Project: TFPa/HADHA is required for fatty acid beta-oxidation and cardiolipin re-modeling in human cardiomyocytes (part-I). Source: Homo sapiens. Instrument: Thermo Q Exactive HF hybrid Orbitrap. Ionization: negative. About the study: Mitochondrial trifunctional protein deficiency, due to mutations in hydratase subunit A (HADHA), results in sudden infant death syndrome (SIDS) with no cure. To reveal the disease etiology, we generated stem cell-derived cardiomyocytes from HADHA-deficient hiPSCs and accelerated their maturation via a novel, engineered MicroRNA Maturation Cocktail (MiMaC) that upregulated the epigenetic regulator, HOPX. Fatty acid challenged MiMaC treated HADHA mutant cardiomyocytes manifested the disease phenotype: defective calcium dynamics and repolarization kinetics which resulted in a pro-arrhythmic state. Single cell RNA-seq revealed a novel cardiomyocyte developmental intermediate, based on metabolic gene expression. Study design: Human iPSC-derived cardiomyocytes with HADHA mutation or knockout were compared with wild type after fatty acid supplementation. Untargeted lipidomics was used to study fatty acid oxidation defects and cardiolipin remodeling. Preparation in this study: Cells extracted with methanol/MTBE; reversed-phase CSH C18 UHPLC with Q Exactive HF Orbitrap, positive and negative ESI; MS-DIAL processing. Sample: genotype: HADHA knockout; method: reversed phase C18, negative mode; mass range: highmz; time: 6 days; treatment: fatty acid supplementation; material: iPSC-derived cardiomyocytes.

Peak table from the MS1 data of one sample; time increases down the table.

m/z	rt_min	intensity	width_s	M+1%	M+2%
1669.2235	5.73	4.8e4	3	-	-
1658.1989	5.73	3.2e4	3	72	62
1549.1933	5.73	3.1e4	5	-	-
1567.1625	5.73	2.8e4	6	-	-
1540.0794	5.73	2.6e4	3	-	-
1317.0917	5.73	2.1e4	3	35	-
1653.1961	5.73	1.8e4	5	90	59
1535.1763	5.73	1.8e4	1	-	-
1651.2021	5.73	1.6e4	3	-	-
1584.1762	5.74	1.7e4	2	91	-
1579.1434	5.74	1.0e5	5	-	-
1550.0885	5.74	6.9e4	6	96	-
1684.2291	5.74	6.3e4	4	-	-
1592.1918	5.74	6.1e4	2	75	-
1395.0982	5.74	5.4e4	3	49	-
1668.2199	5.74	5.2e4	3	-	-
1401.0449	5.74	3.7e4	5	-	-
1510.1805	5.74	3.2e4	2	146	-
1640.2280	5.74	3.1e4	3	104	-
1211.0412	5.74	3.0e4	2	84	37
1672.1900	5.74	2.7e4	5	-	-
1686.2194	5.74	2.4e4	4	-	-
1652.1978	5.74	2.4e4	4	-	-
1598.2192	5.74	2.4e4	2	101	-
1560.1750	5.74	2.2e4	3	-	-
1698.2293	5.74	2.1e4	4	-	-
1626.2025	5.74	1.9e4	3	126	92
1602.2122	5.75	1.0e5	3	97	-
1394.0951	5.75	5.7e4	3	-	-
1685.2207	5.75	4.6e4	4	-	-
1575.2186	5.75	3.7e4	4	-	-
1526.1835	5.75	3.6e4	3	-	-
1671.1808	5.75	3.2e4	3	-	-
1699.2339	5.75	1.8e4	3	-	-
1661.1585	5.75	1.7e4	3	83	-
1620.2018	5.75	2.6e4	3	-	-
1618.2279	5.76	1.0e5	3	56	-
1574.2099	5.76	3.9e4	6	-	-
1670.1961	5.76	2.9e4	4	-	-
1647.1433	5.76	2.8e4	5	-	-
1527.1797	5.76	2.2e4	2	-	-
1604.1919	5.76	4.9e4	4	-	-
1605.1674	5.76	4.5e4	4	-	-
1334.0970	5.76	2.4e4	3	91	-
1633.2263	5.76	2.2e4	2	-	-
1561.1871	5.76	2.0e4	3	-	-
1360.1134	5.76	1.7e4	3	-	-
1566.1833	5.77	4.2e4	2	-	-
1448.0433	5.77	1.1e5	3	93	-
1580.1546	5.77	1.1e5	6	65	36
1536.1950	5.77	8.6e4	3	108	53
1534.1407	5.77	3.9e4	3	95	-
1583.1456	5.77	2.6e4	5	84	-
1648.1456	5.77	2.5e4	5	-	-
1558.1352	5.77	2.4e4	4	106	-
1608.1671	5.77	2.4e4	6	-	-
1632.2009	5.77	2.4e4	5	64	53
1442.0584	5.77	2.3e4	4	87	-
1628.2181	5.77	2.3e4	3	-	-
1374.0217	5.77	2.1e4	2	-	-
1258.0667	5.77	1.9e4	2	86	39
1291.8528	5.77	6.4e4	3	-	-
1372.0151	5.77	4.3e4	2	-	-
1643.2385	5.77	3.5e4	5	-	-
1418.0593	5.78	4.4e4	4	83	-
1464.0527	5.78	1.7e4	4	-	-
1507.1236	5.79	5.3e4	3	57	-
1373.0192	5.79	3.7e4	2	-	-
1500.0733	5.79	3.6e4	2	-	-
1642.2359	5.79	3.4e4	5	-	-
1609.1693	5.79	1.7e4	4	-	-
1649.1502	5.79	1.7e4	5	-	-
1328.0874	5.79	1.1e5	2	98	-
1451.0618	5.79	6.3e4	3	-	-
1585.1576	5.79	1.9e4	4	-	-
1292.8550	5.79	1.9e4	3	-	-
1572.1278	5.79	1.9e4	2	-	-
1359.8505	5.79	1.7e4	3	71	-
1594.1463	5.79	5.0e4	5	81	89
1284.0811	5.79	2.3e4	3	-	-
1398.0280	5.79	1.2e5	2	91	58
1209.7335	5.79	1.1e5	4	-	-
1345.8338	5.79	1.1e5	3	82	36
1294.0664	5.79	5.5e4	3	80	38
1466.0576	5.79	5.1e4	2	-	-
1331.8172	5.79	3.2e4	3	68	-
1276.0552	5.79	3.0e4	3	92	-
1307.0935	5.79	2.8e4	5	-	-
1600.2349	5.79	2.4e4	2	74	-
1629.2238	5.79	2.3e4	4	-	-
1933.3508	5.79	2.1e4	4	98	75
1939.3429	5.79	1.9e4	2	129	-
1318.0663	5.79	1.8e4	3	112	-
1468.0719	5.80	7.2e4	3	91	-
1620.1587	5.80	2.1e4	2	116	103
1285.0846	5.80	1.9e4	3	-	-
1285.8164	5.80	1.6e4	2	-	-
1210.7363	5.81	7.4e4	3	-	-
1460.1072	5.81	4.6e4	4	81	-
1467.0601	5.81	4.2e4	3	-	-
1606.1744	5.81	3.5e4	7	103	-
1889.2851	5.81	3.3e4	3	142	75
1987.3476	5.81	3.3e4	2	122	87
1628.9636	5.81	2.6e4	3	89	-
1911.2623	5.81	2.1e4	3	116	69
1314.9354	5.81	1.8e4	5	-	-
1510.0234	5.81	1.6e4	2	-	-
1965.3645	5.81	6.7e4	3	124	82
1517.0734	5.81	4.4e4	3	-	-
1434.0892	5.81	2.3e4	7	-	-
1508.0386	5.81	1.8e4	2	-	-
1344.0814	5.82	4.7e4	3	111	71
1541.1679	5.82	4.4e4	3	-	-
1555.1462	5.82	2.2e4	2	-	-
1560.1004	5.82	3.3e4	2	85	-
1556.0527	5.83	2.5e4	2	113	-
1440.0819	5.84	8.7e4	4	84	62
1510.1200	5.84	5.3e4	2	-	-
1240.0570	5.84	5.2e4	3	96	55
1433.0767	5.84	4.4e4	3	-	-
1549.1484	5.84	4.3e4	2	-	-
1283.0726	5.84	4.0e4	3	-	-
1550.0449	5.84	3.2e4	2	105	-
1407.0783	5.84	3.1e4	3	-	-
1349.0736	5.84	2.9e4	4	-	-
1597.2327	5.84	2.7e4	2	88	54
1313.9289	5.84	2.4e4	3	-	-
1566.0853	5.84	2.0e4	2	-	-
1459.0932	5.84	1.8e4	2	-	-
1266.0721	5.84	1.8e4	3	-	-
1308.0836	5.84	1.7e4	2	-	-
1939.2981	5.85	3.3e4	3	161	64
1282.0694	5.85	3.0e4	3	-	-
1593.1286	5.85	2.6e4	3	-	-
1380.0669	5.85	1.6e4	5	-	-
1453.2979	5.85	4.2e4	3	-	-
1499.1288	5.85	3.9e4	1	-	-
1452.8690	5.85	3.9e4	2	-	-
1332.0841	5.85	3.1e4	3	82	-
1262.8286	5.85	2.3e4	3	-	-
1350.0782	5.85	2.3e4	2	-	-
1579.9736	5.85	2.2e4	6	-	-
1567.0965	5.85	2.1e4	3	-	-
1347.0667	5.86	5.9e4	4	102	-
1541.0983	5.86	5.1e4	3	-	-
1316.0846	5.86	3.5e4	3	-	-
1607.0783	5.86	3.1e4	4	-	-
1419.1074	5.86	2.3e4	4	-	-
1318.0896	5.86	2.3e4	1	-	-
1279.9964	5.86	2.1e4	3	-	-
1502.3217	5.86	6.0e4	3	-	-
1274.8840	5.86	4.8e4	4	90	42
1600.0585	5.86	4.7e4	4	96	63
1550.1916	5.86	3.5e4	3	122	77
1279.8242	5.86	2.1e4	2	-	-
1574.1649	5.86	2.0e4	1	-	-
1508.1146	5.86	8.7e4	5	-	-
1469.1230	5.86	5.3e4	4	-	-
1467.0979	5.86	4.4e4	4	-	-
1461.1554	5.86	3.5e4	1	-	-
1500.1714	5.86	2.1e4	4	125	-
1304.8421	5.86	2.0e4	2	-	-
1501.8681	5.87	6.7e4	4	-	-
1363.9482	5.87	5.9e4	2	69	52
1249.8607	5.87	4.9e4	5	88	-
1572.1537	5.87	3.8e4	2	-	-
1668.2279	5.87	2.9e4	4	-	-
1412.1445	5.87	2.2e4	2	-	-
1321.9012	5.87	2.0e4	2	-	-
1606.0761	5.87	2.4e4	5	-	-
1317.0915	5.88	1.8e4	5	-	-
1553.1004	5.88	3.0e4	3	-	-
1322.8343	5.88	2.4e4	4	52	-
1459.1626	5.89	9.6e4	4	-	-
1466.0944	5.89	3.9e4	4	-	-
1669.2267	5.89	3.5e4	4	53	-
1534.1217	5.89	2.8e4	5	-	-
1251.8744	5.89	2.5e4	7	-	-
1216.7785	5.89	2.5e4	5	-	-
1457.1039	5.89	1.0e5	8	38	-
1516.1079	5.89	9.8e4	3	92	-
1424.1078	5.89	1.9e4	2	-	-
1381.8602	5.89	1.8e4	3	85	-
1460.1661	5.90	1.1e5	4	-	-
1580.1536	5.90	4.9e4	3	-	-
1615.1884	5.90	4.2e4	2	-	-
1695.2415	5.90	2.8e4	2	50	-
1321.8301	5.90	2.5e4	4	-	-
1375.0914	5.90	2.1e4	5	-	-
1627.0771	5.90	1.7e4	3	52	-
1671.1645	5.90	1.8e4	2	71	78
1644.1468	5.90	3.1e4	2	87	72
1329.8515	5.90	2.1e4	4	64	-
1423.0996	5.90	2.0e4	3	-	-
1582.0703	5.90	1.7e4	2	-	-
1413.8844	5.91	1.1e5	3	74	36
1527.1853	5.91	1.1e5	4	-	-
1572.1355	5.91	1.0e5	5	93	56
1568.0966	5.91	6.3e4	3	98	-
1561.2092	5.91	5.8e4	2	-	-
